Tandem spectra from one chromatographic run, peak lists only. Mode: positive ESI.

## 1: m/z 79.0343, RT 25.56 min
mz  relative abundance
61.0109  339
62.0187  82
62.9902  35
63.9979  1000

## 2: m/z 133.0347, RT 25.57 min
mz  relative abundance
56.9425  470
72.9373  462
74.9529  198
90.9479  828
104.9636  1000
105.0701  172
108.9585  163
118.9428  167
118.9793  120
122.9741  456

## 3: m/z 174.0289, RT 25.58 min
mz  relative abundance
116.9664  47
117.9663  39
130.9820  46
131.9818  61
145.9972  64
157.9971  36
159.0135  119
160.0142  1000
174.0292  123

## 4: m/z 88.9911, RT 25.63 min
mz  relative abundance
56.9425  33
56.9651  93
71.0686  33
72.0445  1000
72.9372  34

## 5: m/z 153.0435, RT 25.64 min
mz  relative abundance
56.9651  157
84.9599  501
88.9528  229
104.9483  686
104.9635  265
106.9640  1000
118.9640  154
120.9795  389
122.9588  168
125.0391  288

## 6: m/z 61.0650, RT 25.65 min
mz  relative abundance
61.0109  440
61.0399  437
61.0651  1000
61.0844  258

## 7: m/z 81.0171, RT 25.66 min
mz  relative abundance
63.0067  220
64.0145  53
64.9859  20
65.9937  595
79.0544  26
81.0173  1000

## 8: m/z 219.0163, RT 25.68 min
mz  relative abundance
130.9821  78
144.9977  286
159.0134  1000
173.0291  148
219.0168  144

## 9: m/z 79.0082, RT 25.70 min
mz  relative abundance
61.0109  332
62.0187  84
62.9901  36
63.9979  1000

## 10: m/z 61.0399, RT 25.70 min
mz  relative abundance
61.0109  506
61.0399  476
61.0651  1000
61.0844  315

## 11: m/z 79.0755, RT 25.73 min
mz  relative abundance
61.0109  348
62.0187  88
62.9901  36
63.9979  1000

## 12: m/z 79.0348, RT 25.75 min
mz  relative abundance
61.0109  341
62.0187  88
62.9901  36
63.9979  1000

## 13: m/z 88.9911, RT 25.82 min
mz  relative abundance
56.9424  45
56.9651  64
71.0686  45
72.0445  1000

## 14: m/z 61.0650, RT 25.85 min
mz  relative abundance
61.0109  651
61.0399  623
61.0650  1000
61.0844  353

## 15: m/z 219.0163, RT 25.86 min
mz  relative abundance
130.9821  71
141.0008  48
144.9977  270
159.0134  1000
173.0291  131
219.0168  123

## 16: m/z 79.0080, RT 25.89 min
mz  relative abundance
61.0109  331
62.0187  84
62.9901  35
63.9979  1000

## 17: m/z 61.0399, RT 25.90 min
mz  relative abundance
61.0109  762
61.0399  734
61.0650  1000
61.0844  428

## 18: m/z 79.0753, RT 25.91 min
mz  relative abundance
61.0109  340
62.0187  81
62.9901  35
63.9979  1000

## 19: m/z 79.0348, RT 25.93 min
mz  relative abundance
61.0109  347
62.0187  84
62.9901  36
63.9979  1000

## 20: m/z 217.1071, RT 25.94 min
mz  relative abundance
83.0493  70
83.0857  51
85.0650  46
111.0443  201
129.0548  66
155.0705  900
157.0181  125
173.0812  171
188.9249  45
217.1059  1000

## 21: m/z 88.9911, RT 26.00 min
mz  relative abundance
56.9650  43
72.0445  1000

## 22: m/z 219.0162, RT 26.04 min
mz  relative abundance
95.0494  37
116.9665  32
130.9821  78
141.0007  65
144.9977  277
159.0134  1000
173.0290  115
219.0167  123

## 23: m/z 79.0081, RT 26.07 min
mz  relative abundance
61.0108  344
62.0187  84
62.9901  35
63.9979  1000

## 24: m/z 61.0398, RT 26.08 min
mz  relative abundance
61.0109  1000
61.0399  997
61.0650  953
61.0844  604

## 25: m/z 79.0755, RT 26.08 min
mz  relative abundance
61.0109  339
62.0187  84
62.9901  34
63.9979  1000

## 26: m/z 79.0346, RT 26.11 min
mz  relative abundance
61.0109  338
62.0187  84
62.9901  35
63.9979  1000

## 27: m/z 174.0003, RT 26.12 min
mz  relative abundance
116.9663  66
117.9662  40
130.9820  50
131.9535  31
131.9817  59
145.9971  62
157.9969  38
159.0134  120
159.9850  42
160.0141  1000

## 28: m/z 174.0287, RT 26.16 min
mz  relative abundance
116.9664  70
117.9663  36
130.9821  55
131.9817  55
145.9972  60
157.9971  36
159.0135  119
159.9852  52
160.0142  1000
174.0289  68

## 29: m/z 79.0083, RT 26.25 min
mz  relative abundance
61.0108  343
62.0187  84
62.9901  36
63.9979  1000

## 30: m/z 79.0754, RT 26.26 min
mz  relative abundance
61.0108  341
62.0187  83
62.9901  37
63.9979  1000

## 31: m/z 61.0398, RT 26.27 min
mz  relative abundance
61.0109  789
61.0399  1000
61.0650  690
61.0844  511

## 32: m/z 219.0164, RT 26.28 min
mz  relative abundance
95.0493  48
130.9821  78
141.0006  96
144.9977  292
159.0134  1000
173.0291  81
219.0167  115

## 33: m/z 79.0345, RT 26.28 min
mz  relative abundance
61.0109  339
62.0187  85
62.9901  34
63.9979  1000

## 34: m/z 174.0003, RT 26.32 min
mz  relative abundance
116.9663  75
117.9662  40
130.9820  53
131.9534  34
131.9817  59
145.9971  61
157.9970  36
159.0134  112
159.9851  51
160.0141  1000

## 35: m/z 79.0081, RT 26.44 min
mz  relative abundance
61.0108  346
62.0187  84
62.9901  36
63.9979  1000

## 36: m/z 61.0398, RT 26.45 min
mz  relative abundance
61.0109  745
61.0399  1000
61.0650  590
61.0843  512

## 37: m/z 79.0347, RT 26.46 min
mz  relative abundance
61.0109  341
62.0187  87
62.9901  36
63.9979  1000

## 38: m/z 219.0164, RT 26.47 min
mz  relative abundance
95.0493  85
130.9821  73
141.0007  188
144.9977  281
159.0134  1000
159.1170  49
173.0291  75
173.1328  41
201.0915  40
219.0167  120

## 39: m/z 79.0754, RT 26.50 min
mz  relative abundance
61.0108  345
62.0187  87
62.9901  38
63.9979  1000

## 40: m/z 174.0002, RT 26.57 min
mz  relative abundance
116.9663  86
117.9663  38
130.9820  59
131.9535  45
131.9817  58
145.9971  60
157.9970  36
159.0134  123
159.9851  75
160.0141  1000

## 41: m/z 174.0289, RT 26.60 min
mz  relative abundance
116.9663  89
117.9662  39
130.9820  59
131.9534  41
131.9817  58
145.9970  58
159.0134  128
159.9851  66
160.0141  1000
174.0288  52

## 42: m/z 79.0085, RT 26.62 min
mz  relative abundance
61.0108  335
62.0187  86
62.9901  36
63.9979  1000

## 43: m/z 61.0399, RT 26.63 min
mz  relative abundance
61.0109  683
61.0286  126
61.0399  1000
61.0650  441
61.0843  399

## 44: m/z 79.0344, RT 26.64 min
mz  relative abundance
61.0109  336
62.0187  86
62.9901  35
63.9979  1000

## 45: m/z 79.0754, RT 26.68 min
mz  relative abundance
61.0108  345
62.0186  80
62.9901  36
63.9979  1000

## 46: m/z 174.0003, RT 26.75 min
mz  relative abundance
116.9663  89
117.9663  40
130.9820  60
131.9535  41
131.9817  68
145.9971  66
157.9970  37
159.0134  119
159.9851  61
160.0141  1000

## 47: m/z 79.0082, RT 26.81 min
mz  relative abundance
61.0109  342
62.0187  82
62.9901  37
63.9979  1000

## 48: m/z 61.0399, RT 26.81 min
mz  relative abundance
61.0109  639
61.0287  144
61.0399  1000
61.0650  438
61.0844  417

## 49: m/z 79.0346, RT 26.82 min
mz  relative abundance
61.0108  346
62.0187  84
62.9901  37
63.9979  1000

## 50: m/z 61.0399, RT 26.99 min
mz  relative abundance
61.0109  533
61.0287  141
61.0399  1000
61.0650  355
61.0844  340

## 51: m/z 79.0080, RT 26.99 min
mz  relative abundance
61.0108  339
62.0187  85
62.9901  33
63.9979  1000

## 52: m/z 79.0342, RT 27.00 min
mz  relative abundance
61.0108  347
62.0187  84
62.9901  35
63.9979  1000

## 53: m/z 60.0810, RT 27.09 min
mz  relative abundance
60.0209  13
60.0438  329
60.0801  1000
60.0933  46
60.0973  34
60.1050  24
60.1091  20
60.1138  17
60.1216  15
60.1294  12

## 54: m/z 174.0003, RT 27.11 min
mz  relative abundance
116.9663  98
117.9662  42
130.9820  63
131.9534  48
131.9817  65
145.9970  57
157.9971  39
159.0134  122
159.9850  80
160.0141  1000

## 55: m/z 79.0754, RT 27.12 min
mz  relative abundance
61.0108  348
62.0186  82
62.9901  36
63.9978  1000

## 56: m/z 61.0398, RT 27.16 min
mz  relative abundance
61.0109  540
61.0287  171
61.0399  1000
61.0650  318
61.0844  376

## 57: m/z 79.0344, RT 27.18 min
mz  relative abundance
61.0108  347
62.0187  84
62.9901  38
63.9979  1000

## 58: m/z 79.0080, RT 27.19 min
mz  relative abundance
61.0108  344
62.0187  80
62.9901  34
63.9979  1000

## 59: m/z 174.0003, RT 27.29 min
mz  relative abundance
116.9663  121
117.9662  41
130.9820  71
131.9534  53
131.9816  63
145.9971  63
157.9969  40
159.0134  124
159.9849  89
160.0141  1000

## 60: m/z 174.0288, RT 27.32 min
mz  relative abundance
116.9663  98
117.9663  43
130.9820  68
131.9535  51
131.9817  63
145.9971  63
159.0134  134
159.9851  82
160.0142  1000
174.0287  39

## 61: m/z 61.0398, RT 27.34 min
mz  relative abundance
61.0109  425
61.0287  159
61.0399  1000
61.0650  354
61.0844  284

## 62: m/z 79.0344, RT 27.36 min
mz  relative abundance
61.0109  346
62.0187  83
62.9901  35
63.9979  1000

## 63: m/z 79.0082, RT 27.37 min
mz  relative abundance
61.0109  336
62.0187  88
62.9901  35
63.9979  1000

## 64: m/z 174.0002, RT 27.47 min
mz  relative abundance
116.9663  118
117.9663  46
130.9820  66
131.9534  55
131.9817  66
145.9971  61
157.9969  40
159.0134  121
159.9851  93
160.0142  1000

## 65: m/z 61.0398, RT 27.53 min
mz  relative abundance
61.0109  444
61.0287  169
61.0399  1000
61.0650  280
61.0844  306

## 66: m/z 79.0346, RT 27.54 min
mz  relative abundance
61.0108  346
62.0187  82
62.9901  34
63.9979  1000

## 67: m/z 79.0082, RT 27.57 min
mz  relative abundance
61.0108  347
62.0187  85
62.9901  35
63.9979  1000

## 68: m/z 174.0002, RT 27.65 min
mz  relative abundance
116.9663  118
117.9663  43
130.9821  69
131.9535  53
131.9817  61
145.9971  60
157.9969  40
159.0134  127
159.9851  89
160.0142  1000

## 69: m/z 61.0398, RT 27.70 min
mz  relative abundance
54.0139  5
61.0399  1000

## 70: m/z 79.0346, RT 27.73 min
mz  relative abundance
61.0109  344
62.0187  84
62.9901  37
63.9979  1000

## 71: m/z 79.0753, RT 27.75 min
mz  relative abundance
61.0108  341
62.0186  83
62.9901  37
63.9979  1000

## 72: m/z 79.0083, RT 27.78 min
mz  relative abundance
61.0108  348
62.0187  83
62.9901  35
63.9979  1000

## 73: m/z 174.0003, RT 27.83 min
mz  relative abundance
116.9663  134
117.9662  52
130.9820  79
131.9534  66
131.9817  77
145.9970  67
157.9968  39
159.0134  140
159.9850  108
160.0140  1000

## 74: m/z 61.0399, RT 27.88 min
mz  relative abundance
61.0109  357
61.0287  169
61.0399  1000
61.0650  282
61.0844  232

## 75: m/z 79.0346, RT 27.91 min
mz  relative abundance
61.0108  349
62.0187  85
62.9901  37
63.9979  1000

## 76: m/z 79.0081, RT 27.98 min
mz  relative abundance
61.0108  342
62.0187  84
62.9901  38
63.9979  1000

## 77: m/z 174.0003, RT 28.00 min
mz  relative abundance
116.9663  128
117.9662  45
130.9820  74
131.9534  63
131.9816  66
145.9971  68
157.9969  42
159.0134  130
159.9850  107
160.0141  1000

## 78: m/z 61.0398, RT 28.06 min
mz  relative abundance
61.0109  415
61.0287  184
61.0399  1000
61.0651  251
61.0844  275

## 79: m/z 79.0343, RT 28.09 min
mz  relative abundance
61.0108  346
62.0187  87
62.9901  35
63.9979  1000

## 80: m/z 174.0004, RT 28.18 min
mz  relative abundance
116.9664  115
117.9663  45
130.9821  74
131.9535  55
131.9817  66
145.9971  64
157.9971  45
159.0135  128
159.9850  88
160.0142  1000

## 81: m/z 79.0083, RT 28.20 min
mz  relative abundance
61.0108  343
62.0187  85
62.9901  35
63.9979  1000

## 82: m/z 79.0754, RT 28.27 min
mz  relative abundance
61.0108  345
62.0186  84
62.9901  35
63.9978  1000

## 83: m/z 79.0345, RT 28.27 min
mz  relative abundance
61.0108  343
62.0186  84
62.9901  34
63.9979  1000

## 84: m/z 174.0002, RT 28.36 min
mz  relative abundance
116.9663  110
117.9662  48
130.9820  70
131.9534  48
131.9817  75
145.9969  63
157.9969  40
159.0134  137
159.9849  82
160.0141  1000

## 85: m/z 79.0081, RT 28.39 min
mz  relative abundance
61.0108  345
62.0187  85
62.9901  34
63.9979  1000

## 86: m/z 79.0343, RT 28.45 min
mz  relative abundance
61.0108  334
62.0186  83
62.9901  37
63.9979  1000

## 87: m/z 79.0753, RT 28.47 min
mz  relative abundance
61.0108  338
62.0186  84
62.9901  37
63.9979  1000

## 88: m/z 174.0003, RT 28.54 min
mz  relative abundance
116.9663  114
117.9663  50
130.9821  73
131.9534  53
131.9816  74
132.0808  49
145.9971  71
159.0134  134
159.9850  81
160.0140  1000

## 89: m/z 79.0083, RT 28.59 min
mz  relative abundance
61.0108  345
62.0186  82
62.9901  34
63.9979  1000

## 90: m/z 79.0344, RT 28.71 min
mz  relative abundance
61.0109  340
62.0187  88
62.9901  35
63.9979  1000

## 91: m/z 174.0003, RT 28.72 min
mz  relative abundance
116.9663  145
117.9662  47
130.9821  78
131.9535  72
131.9817  75
145.9970  71
157.9969  44
159.0134  146
159.9849  111
160.0140  1000

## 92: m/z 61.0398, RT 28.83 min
mz  relative abundance
61.0109  318
61.0287  206
61.0399  1000
61.0650  232
61.0844  237

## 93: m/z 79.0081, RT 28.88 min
mz  relative abundance
61.0108  354
62.0187  85
62.9901  37
63.9979  1000

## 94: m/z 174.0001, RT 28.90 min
mz  relative abundance
116.9664  116
117.9663  50
130.9821  69
131.9535  60
131.9818  75
132.0810  43
145.9971  68
159.0135  136
159.9851  86
160.0142  1000

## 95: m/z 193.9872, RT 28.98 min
mz  relative abundance
58.0654  540
124.0757  269
124.1120  446
135.0442  902
138.1278  837
148.0764  271
149.0597  551
152.1067  421
166.1228  1000
178.1902  322

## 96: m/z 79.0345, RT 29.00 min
mz  relative abundance
61.0108  347
62.0187  84
62.9901  36
63.9979  1000

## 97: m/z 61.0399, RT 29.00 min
mz  relative abundance
61.0109  273
61.0287  199
61.0399  1000
61.0650  227
61.0844  205

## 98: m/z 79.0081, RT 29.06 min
mz  relative abundance
61.0108  341
62.0186  83
62.9901  37
63.9979  1000

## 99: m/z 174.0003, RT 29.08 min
mz  relative abundance
116.9663  125
117.9662  53
130.9820  74
131.9534  61
131.9817  68
132.0809  46
145.9971  72
159.0134  143
159.9849  96
160.0140  1000

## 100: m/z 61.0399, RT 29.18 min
mz  relative abundance
61.0109  284
61.0287  197
61.0399  1000
61.0650  232
61.0844  212

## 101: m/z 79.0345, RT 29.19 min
mz  relative abundance
61.0108  337
62.0187  85
62.9901  34
63.9979  1000

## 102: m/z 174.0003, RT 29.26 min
mz  relative abundance
116.9663  132
117.9662  48
130.9820  76
131.9534  61
131.9816  67
132.0809  45
145.9970  78
159.0134  139
159.9850  100
160.0140  1000

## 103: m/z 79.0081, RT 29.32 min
mz  relative abundance
61.0108  339
62.0187  83
62.9901  35
63.9979  1000

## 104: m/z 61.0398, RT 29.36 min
mz  relative abundance
61.0109  240
61.0287  210
61.0399  1000
61.0650  268
61.0844  178

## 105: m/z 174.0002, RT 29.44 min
mz  relative abundance
116.9663  118
117.9663  52
130.9820  85
131.9535  59
131.9817  77
132.0809  43
145.9971  72
159.0134  148
159.9850  88
160.0140  1000

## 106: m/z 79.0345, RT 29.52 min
mz  relative abundance
61.0108  337
62.0187  86
62.9901  35
63.9979  1000

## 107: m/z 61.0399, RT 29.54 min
mz  relative abundance
61.0109  272
61.0287  217
61.0399  1000
61.0650  221
61.0843  224

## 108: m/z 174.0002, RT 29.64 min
mz  relative abundance
116.9663  138
117.9663  55
130.9820  84
131.9535  55
131.9817  77
132.0810  48
145.9970  73
159.0134  153
159.9850  101
160.0140  1000

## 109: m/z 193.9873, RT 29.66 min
mz  relative abundance
97.1015  471
98.0602  521
124.1124  486
135.0442  1000
138.1281  853
147.9694  553
149.0601  654
165.9859  434
166.1225  734
176.1154  431

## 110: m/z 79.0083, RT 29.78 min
mz  relative abundance
61.0108  339
62.0187  85
62.9901  36
63.9979  1000

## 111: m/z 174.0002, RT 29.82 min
mz  relative abundance
116.9663  128
117.9663  58
130.9820  82
131.9535  70
131.9817  69
132.0810  49
145.9970  76
159.0135  147
159.9850  99
160.0140  1000

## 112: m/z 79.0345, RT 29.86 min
mz  relative abundance
61.0109  343
62.0187  81
62.9901  35
63.9979  1000

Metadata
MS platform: Q Exactive HF
Method: LC-HRMS Q Exactive HF, positive mode
Extract: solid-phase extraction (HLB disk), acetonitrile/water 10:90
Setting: river, Luxembourg monitoring
Material: river surface water
Title: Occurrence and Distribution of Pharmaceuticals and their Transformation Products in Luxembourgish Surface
